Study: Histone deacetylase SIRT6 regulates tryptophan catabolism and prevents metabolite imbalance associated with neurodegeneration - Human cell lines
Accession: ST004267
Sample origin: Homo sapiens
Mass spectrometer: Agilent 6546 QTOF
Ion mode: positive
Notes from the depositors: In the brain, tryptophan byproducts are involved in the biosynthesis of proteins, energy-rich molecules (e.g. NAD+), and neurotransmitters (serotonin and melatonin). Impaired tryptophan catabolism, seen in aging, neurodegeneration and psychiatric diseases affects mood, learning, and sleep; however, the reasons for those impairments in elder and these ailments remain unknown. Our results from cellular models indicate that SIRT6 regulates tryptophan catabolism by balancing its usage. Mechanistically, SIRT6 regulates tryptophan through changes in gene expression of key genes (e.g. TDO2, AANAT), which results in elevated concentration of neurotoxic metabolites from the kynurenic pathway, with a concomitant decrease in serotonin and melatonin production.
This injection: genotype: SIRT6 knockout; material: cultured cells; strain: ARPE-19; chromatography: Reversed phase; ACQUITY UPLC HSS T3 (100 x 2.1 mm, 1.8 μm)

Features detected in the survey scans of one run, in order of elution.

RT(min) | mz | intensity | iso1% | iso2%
1.64 | 398.986 | 1.7e4 | - | -
1.64 | 456.945 | 1.6e4 | - | -
1.66 | 314.779 | 1.3e5 | - | -
1.66 | 219.026 | 1.2e5 | - | -
1.66 | 372.737 | 9.4e4 | - | -
1.66 | 316.776 | 8.3e4 | - | -
1.66 | 312.782 | 8.1e4 | - | -
1.66 | 263.026 | 8.0e4 | 9 | 33
1.66 | 430.696 | 7.7e4 | - | -
1.66 | 432.693 | 7.5e4 | - | -
1.66 | 374.734 | 6.9e4 | - | -
1.66 | 272.794 | 6.2e4 | - | -
1.66 | 160.034 | 5.9e4 | - | -
1.66 | 490.651 | 5.3e4 | - | -
1.66 | 370.740 | 5.1e4 | - | -
1.66 | 261.011 | 4.9e4 | - | -
1.66 | 154.058 | 4.7e4 | - | -
1.66 | 488.654 | 4.7e4 | - | -
1.66 | 388.711 | 4.6e4 | - | -
1.66 | 271.964 | 4.5e4 | - | -
1.66 | 330.753 | 4.5e4 | - | -
1.66 | 145.047 | 4.4e4 | - | -
1.66 | 122.071 | 4.3e4 | - | -
1.66 | 434.690 | 4.2e4 | - | -
1.66 | 154.026 | 3.9e4 | - | -
1.66 | 446.670 | 3.8e4 | - | -
1.66 | 318.969 | 3.8e4 | - | -
1.66 | 448.666 | 3.7e4 | - | -
1.66 | 275.951 | 3.6e4 | - | -
1.66 | 428.698 | 3.6e4 | - | -
1.66 | 548.610 | 3.5e4 | - | -
1.66 | 390.708 | 3.4e4 | - | -
1.66 | 606.568 | 3.3e4 | - | -
1.66 | 332.750 | 3.2e4 | - | -
1.66 | 492.648 | 3.1e4 | - | -
1.66 | 320.985 | 3.1e4 | - | -
1.66 | 376.731 | 3.1e4 | - | -
1.66 | 274.791 | 3.1e4 | - | -
1.66 | 798.415 | 3.1e4 | - | -
1.66 | 608.565 | 3.0e4 | - | -
1.66 | 253.969 | 3.0e4 | - | -
1.66 | 784.438 | 3.0e4 | - | -
1.66 | 780.444 | 2.9e4 | - | -
1.66 | 320.966 | 2.9e4 | - | -
1.66 | 376.928 | 2.8e4 | - | -
1.66 | 506.625 | 2.7e4 | - | -
1.66 | 378.943 | 2.7e4 | - | -
1.66 | 380.940 | 2.7e4 | - | -
1.66 | 378.925 | 2.7e4 | 33 | -
1.66 | 318.773 | 2.6e4 | - | -
1.66 | 800.411 | 2.6e4 | - | -
1.66 | 546.613 | 2.6e4 | - | -
1.66 | 550.606 | 2.6e4 | - | -
1.66 | 329.923 | 2.5e4 | - | -
1.66 | 796.418 | 2.4e4 | - | -
1.66 | 277.948 | 2.4e4 | - | -
1.66 | 504.628 | 2.3e4 | - | -
1.66 | 386.714 | 2.3e4 | - | -
1.66 | 214.006 | 2.3e4 | - | -
1.66 | 604.571 | 2.3e4 | - | -
1.66 | 260.814 | 2.3e4 | - | -
1.66 | 494.842 | 2.2e4 | - | -
1.66 | 249.155 | 2.2e4 | - | -
1.66 | 564.584 | 2.0e4 | - | -
1.66 | 450.664 | 2.0e4 | - | -
1.66 | 322.982 | 2.0e4 | - | -
1.66 | 496.856 | 2.0e4 | - | -
1.66 | 175.057 | 1.9e4 | - | -
1.66 | 622.542 | 1.9e4 | - | -
1.66 | 255.966 | 1.8e4 | - | -
1.66 | 624.539 | 1.8e4 | - | -
1.66 | 217.993 | 1.8e4 | - | -
1.66 | 486.657 | 1.8e4 | - | -
1.66 | 444.672 | 1.8e4 | - | -
1.66 | 508.622 | 1.7e4 | - | -
1.66 | 227.944 | 1.7e4 | - | -
1.66 | 778.446 | 1.6e4 | - | -
1.66 | 263.008 | 1.6e4 | - | -
1.66 | 562.586 | 1.6e4 | - | -
1.66 | 664.527 | 1.6e4 | - | -
1.68 | 258.817 | 9.4e4 | - | -
1.68 | 192.024 | 7.8e4 | - | -
1.68 | 98.919 | 7.4e4 | - | -
1.68 | 200.859 | 7.2e4 | - | -
1.68 | 113.021 | 6.8e4 | - | -
1.68 | 136.048 | 5.5e4 | - | -
1.68 | 214.836 | 4.6e4 | - | -
1.68 | 115.036 | 4.5e4 | - | -
1.68 | 270.797 | 4.1e4 | - | -
1.68 | 70.065 | 4.0e4 | - | -
1.68 | 212.839 | 3.9e4 | - | -
1.68 | 112.895 | 3.7e4 | - | -
1.68 | 205.078 | 3.5e4 | - | -
1.68 | 142.900 | 3.5e4 | - | -
1.68 | 249.982 | 3.2e4 | - | -
1.68 | 318.126 | 2.7e4 | - | -
1.68 | 328.755 | 2.5e4 | - | -
1.68 | 152.022 | 2.0e4 | - | -
1.68 | 156.877 | 2.0e4 | - | -
1.68 | 635.139 | 1.7e4 | - | -
1.68 | 613.157 | 1.6e4 | - | -
1.70 | 170.042 | 9.7e4 | - | -
1.70 | 185.042 | 7.0e4 | 9 | -
1.70 | 338.101 | 5.5e4 | 17 | -
1.70 | 360.083 | 3.8e4 | - | -
1.70 | 144.102 | 3.5e4 | - | -
1.70 | 146.126 | 3.1e4 | - | -
1.70 | 227.223 | 2.7e4 | - | -
1.70 | 170.117 | 2.6e4 | - | -
1.70 | 192.032 | 2.6e4 | - | -
1.70 | 154.880 | 2.6e4 | - | -
1.70 | 382.065 | 1.9e4 | - | -
1.70 | 404.047 | 1.8e4 | - | -
1.72 | 200.974 | 1.4e5 | - | -
1.72 | 309.137 | 1.3e5 | - | -
1.72 | 157.011 | 1.3e5 | - | -
1.72 | 203.150 | 1.1e5 | - | -
1.72 | 258.933 | 9.8e4 | - | -
1.72 | 325.142 | 7.7e4 | - | -
1.72 | 232.061 | 6.2e4 | 13 | -
1.72 | 316.891 | 5.6e4 | - | -
1.72 | 236.951 | 5.2e4 | - | -
1.72 | 711.847 | 5.1e4 | - | -
1.72 | 194.966 | 4.2e4 | - | -
1.72 | 260.930 | 3.4e4 | - | -
1.72 | 341.148 | 2.5e4 | - | -
1.72 | 769.805 | 2.5e4 | - | -
1.72 | 335.094 | 1.9e4 | - | -
1.72 | 793.784 | 1.7e4 | - | -
1.72 | 791.787 | 1.7e4 | - | -
1.72 | 132.987 | 1.7e4 | - | -
1.72 | 395.881 | 1.6e4 | - | -
1.74 | 653.888 | 9.1e4 | 15 | 30
1.74 | 220.008 | 7.9e4 | 11 | 31
1.74 | 369.249 | 6.3e4 | - | -
1.74 | 162.050 | 5.9e4 | - | -
1.74 | 210.079 | 5.1e4 | - | -
1.74 | 327.158 | 5.0e4 | - | -
1.74 | 270.933 | 4.2e4 | - | -
1.74 | 248.035 | 4.1e4 | - | -
1.74 | 150.112 | 3.5e4 | - | -
1.74 | 184.082 | 3.5e4 | - | -
1.74 | 713.844 | 3.2e4 | - | -
1.74 | 259.113 | 3.0e4 | - | -
1.74 | 354.168 | 2.8e4 | - | -
1.74 | 771.802 | 2.7e4 | - | -
1.74 | 328.891 | 2.4e4 | - | -
1.74 | 611.904 | 2.2e4 | - | -
1.74 | 156.042 | 2.1e4 | - | -
1.74 | 112.037 | 2.1e4 | - | -
1.74 | 669.862 | 1.9e4 | - | -
1.76 | 489.953 | 9.6e4 | - | -
1.76 | 368.028 | 8.7e4 | - | -
1.76 | 903.013 | 8.3e4 | 29 | -
1.76 | 924.995 | 7.9e4 | - | -
1.76 | 390.010 | 7.6e4 | - | -
1.76 | 248.951 | 5.0e4 | - | -
1.76 | 212.974 | 3.3e4 | - | -
1.76 | 211.068 | 3.1e4 | - | -
1.76 | 206.966 | 3.0e4 | - | -
1.76 | 356.185 | 2.2e4 | - | -
1.76 | 274.187 | 1.9e4 | - | -
1.79 | 859.049 | 1.1e5 | 28 | 23
1.79 | 881.031 | 1.1e5 | 26 | 18
1.79 | 681.119 | 9.3e4 | - | -
1.79 | 659.137 | 8.5e4 | - | -
1.79 | 637.156 | 8.3e4 | - | -
1.79 | 615.174 | 5.5e4 | - | -
1.79 | 169.010 | 3.9e4 | - | -
1.79 | 133.061 | 2.4e4 | - | -
1.79 | 185.032 | 2.2e4 | - | -
1.79 | 241.079 | 2.1e4 | - | -
1.81 | 235.993 | 1.4e5 | - | -
1.81 | 277.977 | 1.4e5 | - | -
1.81 | 544.081 | 1.0e5 | - | -
1.81 | 439.030 | 9.9e4 | - | -
1.81 | 566.063 | 8.8e4 | - | -
1.81 | 299.959 | 8.5e4 | - | -
1.81 | 571.066 | 7.7e4 | - | -
1.81 | 770.977 | 6.9e4 | 26 | -
1.81 | 242.001 | 6.8e4 | - | -
1.81 | 411.040 | 6.1e4 | - | -
1.81 | 279.975 | 5.0e4 | - | -
1.81 | 461.012 | 4.9e4 | - | -
1.81 | 792.958 | 3.8e4 | - | -
1.81 | 155.042 | 3.8e4 | - | -
1.81 | 837.067 | 3.7e4 | 28 | -
1.81 | 293.951 | 2.7e4 | - | -
1.81 | 989.988 | 2.0e4 | - | -
1.81 | 119.083 | 1.7e4 | - | -
1.83 | 748.995 | 1.3e5 | 24 | -
1.83 | 436.135 | 1.3e5 | 24 | -
1.83 | 743.992 | 9.6e4 | - | -
1.83 | 252.972 | 9.4e4 | - | -
1.83 | 216.009 | 9.4e4 | - | -
1.83 | 280.092 | 8.9e4 | - | -
1.83 | 456.009 | 8.7e4 | - | -
1.83 | 963.003 | 8.6e4 | - | -
1.83 | 941.021 | 8.5e4 | - | -
1.83 | 313.064 | 7.7e4 | - | -
1.83 | 277.061 | 7.3e4 | - | -
1.83 | 946.025 | 7.0e4 | - | -
1.83 | 380.115 | 5.9e4 | - | -
1.83 | 968.007 | 3.9e4 | - | -
1.83 | 958.004 | 3.0e4 | - | -
1.83 | 262.128 | 2.7e4 | - | -
1.83 | 764.967 | 1.7e4 | - | -
1.85 | 258.980 | 1.3e5 | - | -
1.85 | 765.974 | 9.4e4 | - | -
1.85 | 139.002 | 7.9e4 | - | -
1.85 | 129.018 | 6.0e4 | - | -
1.85 | 787.956 | 5.8e4 | - | -
1.85 | 230.095 | 5.6e4 | - | -
1.85 | 175.107 | 5.6e4 | - | -
1.85 | 316.938 | 5.0e4 | - | -
1.85 | 647.045 | 4.4e4 | - | -
1.85 | 809.938 | 3.4e4 | - | -
1.85 | 664.024 | 3.1e4 | - | -
1.85 | 669.027 | 2.6e4 | - | -
1.85 | 114.091 | 2.6e4 | - | -
1.85 | 545.958 | 2.3e4 | - | -
1.87 | 171.026 | 6.1e4 | - | -
1.87 | 493.981 | 5.7e4 | - | -
1.87 | 134.117 | 3.6e4 | - | -
1.87 | 978.992 | 3.5e4 | 89 | -
1.87 | 567.939 | 3.4e4 | - | -
1.87 | 247.128 | 2.9e4 | - | -
1.87 | 957.010 | 2.8e4 | - | -
1.87 | 104.070 | 2.4e4 | - | -
1.87 | 252.077 | 2.3e4 | - | -
1.89 | 681.008 | 1.1e5 | 21 | -
1.89 | 211.987 | 1.1e5 | - | -
1.89 | 724.972 | 1.0e5 | - | -
1.89 | 233.969 | 9.9e4 | - | -
1.89 | 286.027 | 9.8e4 | - | -
1.89 | 289.930 | 9.1e4 | - | -
1.89 | 291.928 | 7.0e4 | - | -
1.89 | 247.016 | 6.7e4 | - | -
1.89 | 623.024 | 6.6e4 | - | -
1.89 | 84.044 | 6.2e4 | - | -
1.89 | 746.954 | 6.2e4 | - | -
1.89 | 189.987 | 5.6e4 | - | -
1.89 | 264.045 | 5.5e4 | - | -
1.89 | 247.946 | 5.3e4 | - | -
1.89 | 601.041 | 5.2e4 | - | -
1.89 | 216.029 | 4.6e4 | - | -
1.89 | 194.048 | 4.5e4 | - | -
1.89 | 347.889 | 3.5e4 | - | -
1.89 | 349.886 | 3.5e4 | - | -
1.89 | 589.921 | 3.1e4 | - | -
1.89 | 332.094 | 3.1e4 | - | -
1.89 | 362.985 | 2.5e4 | - | -
1.89 | 390.129 | 2.4e4 | - | -
1.89 | 304.974 | 2.0e4 | - | -
1.89 | 334.110 | 1.8e4 | - | -
1.91 | 873.034 | 1.3e5 | - | -
1.91 | 495.082 | 1.3e5 | - | -
1.91 | 895.016 | 1.3e5 | - | -
1.91 | 192.961 | 1.2e5 | - | -
1.91 | 539.046 | 1.1e5 | - | -
1.91 | 517.064 | 1.1e5 | - | -
1.91 | 382.014 | 1.1e5 | - | -
1.91 | 916.998 | 9.2e4 | 28 | -
1.91 | 410.004 | 9.0e4 | 14 | -
1.91 | 184.058 | 8.1e4 | - | -
1.91 | 851.052 | 7.6e4 | 26 | -
1.91 | 403.996 | 6.8e4 | - | -
1.91 | 317.200 | 6.3e4 | - | -
1.91 | 561.028 | 5.9e4 | - | -
1.91 | 938.979 | 5.3e4 | 32 | -
1.91 | 194.958 | 4.1e4 | - | -
1.91 | 960.962 | 3.0e4 | - | -
1.91 | 797.021 | 2.6e4 | - | -
1.91 | 582.157 | 2.5e4 | - | -
1.91 | 618.987 | 2.5e4 | - | -
1.91 | 150.977 | 2.5e4 | - | -
1.91 | 425.978 | 2.1e4 | - | -
1.91 | 208.935 | 1.9e4 | - | -
1.93 | 445.980 | 3.4e4 | - | -
1.93 | 162.076 | 3.3e4 | - | -
1.93 | 441.153 | 2.8e4 | - | -
1.93 | 467.962 | 2.5e4 | - | -
1.93 | 541.087 | 2.2e4 | - | -
1.93 | 630.069 | 2.2e4 | - | -
1.93 | 522.067 | 2.1e4 | - | -
1.93 | 173.092 | 2.1e4 | - | -
1.93 | 527.123 | 2.0e4 | - | -
1.93 | 652.051 | 2.0e4 | - | -
1.95 | 234.034 | 1.3e5 | - | -
1.95 | 365.035 | 7.6e4 | - | -
1.95 | 393.025 | 7.0e4 | - | -
1.95 | 228.097 | 5.7e4 | - | -
1.95 | 856.055 | 4.7e4 | - | -
1.95 | 878.038 | 4.6e4 | - | -
1.95 | 387.017 | 3.9e4 | - | -
1.95 | 900.019 | 3.6e4 | - | -
1.95 | 922.001 | 2.8e4 | - | -
1.95 | 500.085 | 2.6e4 | - | -
1.95 | 252.917 | 2.4e4 | - | -
1.95 | 943.983 | 1.9e4 | - | -
1.95 | 155.081 | 1.9e4 | - | -
1.97 | 744.081 | 8.1e4 | 28 | -
1.97 | 444.030 | 4.7e4 | - | -
1.97 | 429.001 | 4.5e4 | - | -
1.97 | 250.920 | 3.7e4 | - | -
1.97 | 372.544 | 3.6e4 | - | -
1.97 | 313.150 | 3.5e4 | - | -
1.97 | 450.983 | 3.0e4 | - | -
1.97 | 291.993 | 2.5e4 | - | -
1.97 | 508.942 | 2.4e4 | - | -
1.97 | 262.091 | 2.2e4 | - | -
1.97 | 164.037 | 1.8e4 | - | -
1.97 | 510.939 | 1.8e4 | - | -
1.99 | 788.045 | 1.3e5 | 29 | -
1.99 | 810.027 | 8.8e4 | 25 | -
1.99 | 466.012 | 7.2e4 | - | -
1.99 | 487.994 | 5.2e4 | - | -
1.99 | 867.985 | 4.8e4 | - | -
1.99 | 383.535 | 4.5e4 | - | -
1.99 | 201.159 | 4.1e4 | - | -
1.99 | 509.976 | 2.8e4 | - | -
1.99 | 126.022 | 2.6e4 | - | -
1.99 | 925.944 | 2.5e4 | - | -
1.99 | 219.134 | 2.3e4 | - | -
1.99 | 308.878 | 2.3e4 | - | -
1.99 | 310.875 | 1.9e4 | - | -
1.99 | 869.983 | 1.8e4 | - | -
2.01 | 129.102 | 1.1e5 | - | -
2.01 | 229.118 | 7.8e4 | - | -
2.01 | 653.888 | 6.5e4 | 17 | -
2.01 | 175.119 | 6.0e4 | - | -
2.01 | 219.026 | 6.0e4 | - | -
2.01 | 206.152 | 4.0e4 | - | -
2.01 | 711.846 | 3.0e4 | - | -
2.01 | 713.844 | 2.4e4 | - | -
2.01 | 771.802 | 1.7e4 | - | -
2.04 | 170.117 | 1.3e5 | - | -
2.04 | 196.865 | 1.3e5 | - | -
2.04 | 198.862 | 1.2e5 | - | -
2.04 | 314.779 | 6.7e4 | - | -
2.04 | 258.817 | 5.8e4 | - | -
2.04 | 192.024 | 5.6e4 | - | -
2.04 | 372.737 | 4.6e4 | - | -
2.04 | 316.776 | 4.5e4 | - | -
2.04 | 120.065 | 3.9e4 | - | -
2.04 | 279.229 | 3.6e4 | - | -
2.04 | 430.696 | 3.3e4 | - | -
2.04 | 174.087 | 2.8e4 | - | -
2.04 | 212.838 | 2.4e4 | - | -
2.04 | 271.964 | 2.2e4 | - | -
2.04 | 249.982 | 2.1e4 | - | -
2.04 | 191.040 | 1.9e4 | - | -
2.04 | 769.805 | 1.7e4 | - | -
2.04 | 318.969 | 1.7e4 | - | -
2.04 | 156.877 | 1.7e4 | - | -
2.06 | 256.820 | 1.2e5 | - | -
2.06 | 254.823 | 8.9e4 | - | -
2.06 | 148.004 | 8.1e4 | - | -
2.06 | 98.919 | 7.0e4 | - | -
2.06 | 283.069 | 6.5e4 | - | -
2.06 | 122.081 | 5.3e4 | - | -
2.06 | 169.058 | 4.9e4 | - | -
2.06 | 606.918 | 4.8e4 | 19 | -
2.06 | 347.024 | 4.7e4 | - | -
2.06 | 200.859 | 4.4e4 | - | -
2.06 | 312.781 | 4.2e4 | - | -
2.06 | 246.180 | 4.2e4 | - | -
2.06 | 169.985 | 4.0e4 | - | -
2.06 | 263.026 | 4.0e4 | - | -
2.06 | 374.734 | 3.8e4 | - | -
2.06 | 164.920 | 3.7e4 | - | -
2.06 | 272.794 | 3.4e4 | - | -
2.06 | 242.063 | 3.4e4 | - | -
2.06 | 126.055 | 3.4e4 | - | -
2.06 | 142.900 | 3.3e4 | - | -
2.06 | 432.693 | 3.2e4 | - | -
2.06 | 369.006 | 2.9e4 | - | -
2.06 | 269.160 | 2.8e4 | - | -
2.06 | 102.091 | 2.6e4 | - | -
2.06 | 640.854 | 2.6e4 | - | -
2.06 | 154.880 | 2.5e4 | - | -
2.06 | 270.797 | 2.4e4 | - | -
2.06 | 112.895 | 2.3e4 | - | -
2.06 | 370.740 | 2.3e4 | - | -
2.06 | 618.871 | 2.1e4 | - | -
2.06 | 628.900 | 2.1e4 | - | -
2.06 | 330.753 | 2.1e4 | - | -
2.06 | 490.651 | 1.9e4 | - | -
2.06 | 388.711 | 1.8e4 | - | -
2.06 | 257.247 | 1.8e4 | - | -
2.06 | 488.654 | 1.8e4 | - | -
2.06 | 274.791 | 1.7e4 | - | -
2.06 | 222.879 | 1.7e4 | - | -
2.06 | 376.731 | 1.7e4 | - | -
2.06 | 492.648 | 1.6e4 | - | -
2.08 | 233.042 | 1.3e5 | 11 | -
2.08 | 150.077 | 7.2e4 | - | -
2.08 | 275.026 | 6.2e4 | - | -
2.08 | 188.175 | 6.0e4 | - | -
2.08 | 211.144 | 5.5e4 | - | -
